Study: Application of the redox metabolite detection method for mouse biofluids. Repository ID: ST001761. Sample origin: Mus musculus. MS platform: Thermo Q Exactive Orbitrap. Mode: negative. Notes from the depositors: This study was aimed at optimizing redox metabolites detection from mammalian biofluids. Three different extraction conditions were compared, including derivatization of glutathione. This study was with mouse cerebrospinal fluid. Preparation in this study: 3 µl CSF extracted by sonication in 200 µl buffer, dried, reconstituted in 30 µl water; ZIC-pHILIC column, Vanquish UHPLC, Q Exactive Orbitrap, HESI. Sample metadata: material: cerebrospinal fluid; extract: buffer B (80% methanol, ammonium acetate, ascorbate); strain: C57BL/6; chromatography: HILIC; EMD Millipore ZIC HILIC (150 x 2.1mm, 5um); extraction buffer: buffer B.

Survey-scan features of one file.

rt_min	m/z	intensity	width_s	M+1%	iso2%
8.82	196.979	3.3e4	8	-	-
8.82	137.987	3.0e4	30	-	-
8.82	162.077	2.7e4	11	-	-
8.82	222.062	2.5e4	14	-	-
8.82	215.020	2.3e4	11	-	-
8.84	242.052	1.6e5	26	-	-
8.84	131.035	1.5e5	39	-	-
8.84	96.977	1.0e5	8	-	-
8.84	112.986	9.0e4	42	-	-
8.84	153.017	8.9e4	33	-	-
8.84	307.085	7.9e4	18	-	-
8.84	249.150	6.5e4	258	19	-
8.84	343.138	5.9e4	12	-	-
8.84	309.174	4.1e4	23	-	-
8.84	219.034	3.8e4	18	-	-
8.84	313.024	3.6e4	5	-	-
8.84	196.011	3.1e4	24	-	-
8.84	177.041	2.9e4	14	-	-
8.84	306.088	2.8e4	9	-	-
8.84	146.961	2.4e4	15	-	-
8.84	263.041	2.2e4	14	-	-
8.84	308.982	2.1e4	5	-	-
8.86	325.084	4.0e4	5	-	-
8.86	258.983	3.3e4	5	-	-
8.86	327.036	2.2e4	3	-	-
8.87	143.035	2.3e5	33	-	-
8.87	237.125	1.2e5	51	-	-
8.87	149.046	7.9e4	35	-	-
8.87	83.014	6.8e4	30	-	-
8.87	180.060	6.2e4	27	-	-
8.87	137.967	6.1e4	50	-	-
8.87	217.036	5.8e4	21	-	-
8.87	416.948	5.7e4	14	11	-
8.87	135.025	5.6e4	11	-	-
8.87	135.035	5.4e4	6	-	-
8.87	188.020	4.4e4	20	-	-
8.87	136.863	4.4e4	12	-	-
8.87	190.036	4.2e4	9	-	-
8.87	419.068	3.8e4	5	-	-
8.87	166.041	3.7e4	102	-	-
8.87	152.035	3.4e4	39	-	-
8.87	247.063	3.2e4	21	-	-
8.87	166.015	2.9e4	14	-	-
8.87	130.051	2.8e4	32	-	-
8.87	285.026	2.6e4	12	-	-
8.87	136.975	2.6e4	9	-	-
8.87	294.135	2.4e4	21	-	-
8.87	262.057	2.2e4	12	-	-
8.89	333.050	1.3e5	12	-	-
8.89	282.034	7.2e4	26	-	-
8.89	359.120	1.4e5	16	-	-
8.89	310.126	9.0e4	15	-	-
8.89	546.172	5.4e4	14	-	-
8.89	232.925	5.2e4	15	-	-
8.89	125.900	4.2e4	9	-	-
8.89	152.044	4.0e4	17	-	-
8.89	144.030	3.3e4	50	-	-
8.89	377.043	3.1e4	6	-	-
8.89	155.071	3.0e4	26	-	-
8.89	207.012	2.6e4	15	-	-
8.89	327.180	2.5e4	6	-	-
8.89	473.240	2.5e4	12	-	-
8.89	141.020	2.5e4	21	-	-
8.89	88.988	2.4e4	41	-	-
8.89	201.038	2.4e4	17	-	-
8.89	298.990	2.2e4	6	-	-
8.89	360.011	2.1e4	24	-	-
8.91	547.169	2.2e5	12	27	6
8.92	361.008	9.4e4	39	-	-
8.92	95.014	9.2e4	33	-	-
8.92	205.053	4.8e4	36	-	-
8.92	275.013	4.2e4	6	-	-
8.92	212.065	3.6e4	15	-	-
8.92	224.065	3.6e4	12	-	-
8.92	91.040	2.5e4	11	-	-
8.94	85.030	2.0e5	38	-	-
8.94	226.997	1.4e5	12	-	-
8.94	168.082	1.3e5	609	-	-
8.94	463.094	5.7e4	23	-	-
8.94	130.999	3.4e4	21	-	-
8.94	97.030	2.8e4	41	-	-
8.94	194.082	2.4e4	9	-	-
8.94	234.158	2.4e4	21	-	-
8.96	445.083	2.4e4	18	-	-
8.97	99.009	1.3e5	21	-	-
8.97	175.031	7.7e4	11	-	-
8.97	124.991	7.4e4	5	-	-
8.97	228.993	6.1e4	6	-	-
8.97	127.004	5.6e4	56	-	-
8.97	313.024	5.2e4	3	-	-
8.97	503.143	4.3e4	5	-	-
8.97	311.062	4.3e4	6	-	-
8.97	114.015	3.8e4	11	-	-
8.97	258.008	2.6e4	11	-	-
8.97	92.025	2.4e4	8	-	-
8.97	141.056	2.1e4	8	-	-
8.99	174.017	2.3e5	21	-	-
8.99	87.009	2.2e5	50	-	-
8.99	247.979	7.0e4	9	-	-
8.99	229.968	6.1e4	15	-	-
8.99	269.961	3.9e4	11	-	-
8.99	361.039	3.2e4	8	-	-
8.99	126.020	2.7e4	45	-	-
8.99	201.113	2.2e4	20	-	-
8.99	112.988	2.2e4	30	-	-
8.99	372.067	2.2e4	8	-	-
9.01	364.078	9.2e4	18	-	-
9.02	127.051	1.3e5	5	-	-
9.02	217.047	4.9e4	12	-	-
9.02	339.056	3.6e4	12	-	-
9.02	202.072	3.1e4	14	-	-
9.02	300.040	2.9e4	16	-	-
9.02	111.045	2.9e4	17	-	-
9.02	123.009	2.8e4	41	-	-
9.02	149.097	2.7e4	17	-	-
9.02	178.095	2.7e4	15	-	-
9.02	107.050	2.6e4	25	-	-
9.02	112.040	2.5e4	33	-	-
9.02	267.995	2.2e4	12	-	-
9.04	362.078	2.0e5	13	-	-
9.04	87.045	1.5e5	101	-	-
9.04	185.995	8.6e4	9	-	-
9.04	114.025	5.1e4	19	-	-
9.04	114.023	4.6e4	8	-	-
9.04	243.963	4.5e4	12	-	-
9.04	72.993	4.1e4	36	-	-
9.04	93.019	3.9e4	7	-	-
9.04	92.047	3.8e4	20	-	-
9.04	124.040	3.8e4	36	-	-
9.04	383.101	3.4e4	9	-	-
9.04	163.997	3.4e4	18	-	-
9.04	197.007	3.2e4	17	-	-
9.04	91.040	3.2e4	170	-	-
9.04	367.052	3.0e4	13	-	-
9.04	278.002	2.8e4	7	-	-
9.04	187.061	2.3e4	13	-	-
9.04	221.182	2.3e4	11	-	-
9.04	385.022	2.3e4	9	-	-
9.06	265.945	2.2e4	13	-	-
9.07	95.980	1.7e5	136	-	-
9.07	351.058	7.3e4	11	-	-
9.07	146.025	4.5e4	150	-	-
9.07	116.080	3.2e4	105	-	-
9.07	166.023	3.1e4	24	-	-
9.07	364.053	2.9e4	9	-	-
9.07	116.007	2.6e4	9	-	-
9.07	406.001	2.4e4	9	-	-
9.07	302.100	2.4e4	11	-	-
9.09	438.962	8.2e4	17	-	-
9.09	365.079	2.4e4	12	-	-
9.09	105.019	2.3e5	51	-	-
9.09	142.015	2.1e5	18	-	-
9.09	257.981	2.0e5	3	-	-
9.09	318.052	1.4e5	3	-	-
9.09	98.025	1.4e5	22	-	-
9.09	96.977	1.1e5	6	-	-
9.09	70.030	9.3e4	18	-	-
9.09	426.937	6.9e4	3	-	-
9.09	379.069	6.1e4	6	-	-
9.09	113.012	5.3e4	15	-	-
9.09	581.979	5.2e4	4	-	-
9.09	344.024	5.0e4	6	-	-
9.09	239.004	4.9e4	6	-	-
9.09	335.043	4.8e4	4	-	-
9.09	259.985	4.5e4	4	-	-
9.09	364.991	4.3e4	5	-	-
9.09	88.988	4.0e4	9	-	-
9.09	173.082	3.8e4	32	-	-
9.09	378.032	3.8e4	4	29	-
9.09	325.084	3.2e4	4	-	-
9.09	209.030	2.7e4	9	-	-
9.09	260.992	2.6e4	6	-	-
9.09	123.056	2.5e4	39	-	-
9.09	141.019	2.3e4	24	-	-
9.09	308.099	2.1e4	4	-	-
9.11	398.020	3.5e4	16	-	-
9.11	444.045	2.2e4	11	-	-
9.12	359.043	2.2e5	10	13	-
9.12	373.017	1.8e5	10	20	-
9.12	333.001	1.6e5	15	12	-
9.12	374.054	1.1e5	12	16	-
9.12	239.065	1.1e5	13	-	-
9.12	384.019	9.7e4	14	-	-
9.12	128.997	9.4e4	313	-	-
9.12	163.062	8.9e4	167	-	-
9.12	145.055	8.2e4	12	-	-
9.12	187.002	7.2e4	16	-	-
9.12	358.047	7.1e4	9	-	-
9.12	416.980	6.6e4	14	-	-
9.12	147.066	6.0e4	7	-	-
9.12	603.993	5.3e4	11	20	-
9.12	145.123	4.1e4	86	-	-
9.12	213.049	4.0e4	19	-	-
9.12	354.044	3.8e4	6	-	-
9.12	96.985	3.3e4	77	-	-
9.12	354.983	3.2e4	11	-	-
9.12	377.042	3.2e4	6	-	-
9.12	383.011	3.0e4	9	-	-
9.12	194.082	2.9e4	16	-	-
9.12	373.058	2.9e4	12	-	-
